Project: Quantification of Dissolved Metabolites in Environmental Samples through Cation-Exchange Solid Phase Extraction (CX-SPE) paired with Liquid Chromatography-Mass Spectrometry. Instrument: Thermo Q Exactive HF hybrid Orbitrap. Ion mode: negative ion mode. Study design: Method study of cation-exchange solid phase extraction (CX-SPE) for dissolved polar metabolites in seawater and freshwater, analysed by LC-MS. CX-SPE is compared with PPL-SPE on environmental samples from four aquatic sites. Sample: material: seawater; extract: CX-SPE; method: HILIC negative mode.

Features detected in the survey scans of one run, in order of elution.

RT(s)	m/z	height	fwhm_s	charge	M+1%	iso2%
127	204.066	9.4e4	7	-	-	-
127	214.145	9.1e4	7	-	-	-
127	304.065	7.3e4	7	-	-	-
127	155.035	7.2e4	7	-	-	-
127	228.089	6.7e4	13	-	-	-
127	169.066	6.2e4	4	-	-	-
128	196.007	2.0e5	7	-	-	-
128	396.080	1.1e5	3	-	-	-
128	89.023	1.0e5	130	-	-	-
128	160.076	8.1e4	7	-	-	-
128	165.963	5.7e4	7	-	-	-
128	84.027	5.2e4	15	-	-	-
128	84.044	4.9e4	20	-	-	-
128	168.103	4.9e4	9	-	-	-
128	107.049	4.5e4	6	-	-	-
128	151.062	4.2e4	8	-	-	-
128	208.043	4.0e4	9	-	-	-
128	328.156	4.0e4	9	-	-	-
129	227.190	6.6e4	8	-	-	-
129	336.402	6.5e4	7	-	-	-
129	358.957	6.1e4	6	-	-	-
129	269.969	6.0e4	7	-	-	-
129	225.077	5.6e4	27	-	-	-
129	336.391	5.1e4	6	-	-	-
129	91.039	4.9e4	47	-	-	-
129	61.010	4.7e4	10	-	-	-
129	61.007	4.7e4	8	-	-	-
129	224.984	4.1e4	6	-	-	-
130	79.956	2.5e5	22	-	-	-
130	185.990	2.4e5	7	-	-	-
130	110.024	1.2e5	15	-	-	-
131	135.091	1.5e5	8	-	-	-
131	151.092	1.3e5	6	-	-	-
131	151.039	9.8e4	7	-	-	-
131	182.082	3.8e4	8	-	-	-
131	288.059	3.8e4	10	-	-	-
131	199.073	3.7e4	10	-	-	-
131	149.024	1.9e5	7	-	-	-
131	167.997	1.2e5	6	-	-	-
131	211.007	8.7e4	5	-	-	-
131	100.960	8.5e4	5	-	-	-
131	227.057	4.7e4	73	-	-	-
131	229.109	4.5e4	11	-	-	-
131	79.029	4.0e4	6	-	-	-
131	137.060	3.6e4	10	-	-	-
132	136.051	2.1e5	8	-	-	-
132	159.044	1.6e5	6	-	-	-
132	221.045	1.2e5	5	-	-	-
132	174.970	6.6e4	5	-	-	-
132	181.086	4.1e4	9	-	-	-
132	176.082	3.5e4	19	-	-	-
133	92.021	1.3e5	4	-	-	-
133	93.018	8.6e4	5	-	-	-
133	271.192	5.9e4	9	-	-	-
134	256.029	2.5e5	5	-	-	-
134	153.981	2.5e5	9	-	-	-
134	185.082	2.2e5	8	-	-	-
134	74.990	2.1e5	5	-	-	-
134	149.076	1.1e5	4	-	-	-
134	192.042	1.0e5	5	-	-	-
134	168.094	9.0e4	6	-	-	-
134	217.108	8.9e4	7	-	-	-
134	229.051	7.8e4	4	-	-	-
134	220.062	6.8e4	6	-	-	-
134	243.034	5.0e4	4	-	-	-
134	116.071	4.7e4	6	-	-	-
134	181.050	4.5e4	7	-	-	-
134	205.108	4.1e4	8	-	-	-
134	240.088	3.5e4	7	-	-	-
135	233.103	2.0e5	4	-	-	-
135	161.081	2.0e5	5	-	-	-
135	241.145	1.7e5	4	-	-	-
135	127.075	1.6e5	5	-	-	-
135	235.025	1.4e5	5	-	-	-
135	203.093	1.4e5	6	-	-	-
135	215.092	1.3e5	8	-	-	-
135	123.044	1.3e5	5	-	-	-
135	172.040	1.3e5	4	-	-	-
135	127.039	1.3e5	5	-	-	-
135	150.055	1.2e5	4	-	-	-
135	175.097	1.2e5	3	-	-	-
135	197.082	1.2e5	4	-	-	-
135	189.113	1.2e5	4	-	-	-
135	97.065	1.2e5	5	-	-	-
135	155.071	1.2e5	5	-	-	-
135	185.045	1.1e5	15	-	-	-
135	126.904	1.1e5	8	-	-	-
135	201.077	9.6e4	47	-	-	-
135	164.071	9.4e4	4	-	-	-
135	224.093	9.0e4	12	-	-	-
135	214.109	8.8e4	4	-	-	-
135	127.050	8.5e4	8	-	-	-
135	113.060	8.3e4	6	-	-	-
135	153.031	8.2e4	8	-	-	-
135	141.055	7.8e4	9	-	-	-
135	179.071	7.7e4	4	-	-	-
135	139.039	6.9e4	4	-	-	-
135	231.088	6.5e4	5	-	-	-
135	113.023	6.3e4	5	-	-	-
135	125.060	6.2e4	6	-	-	-
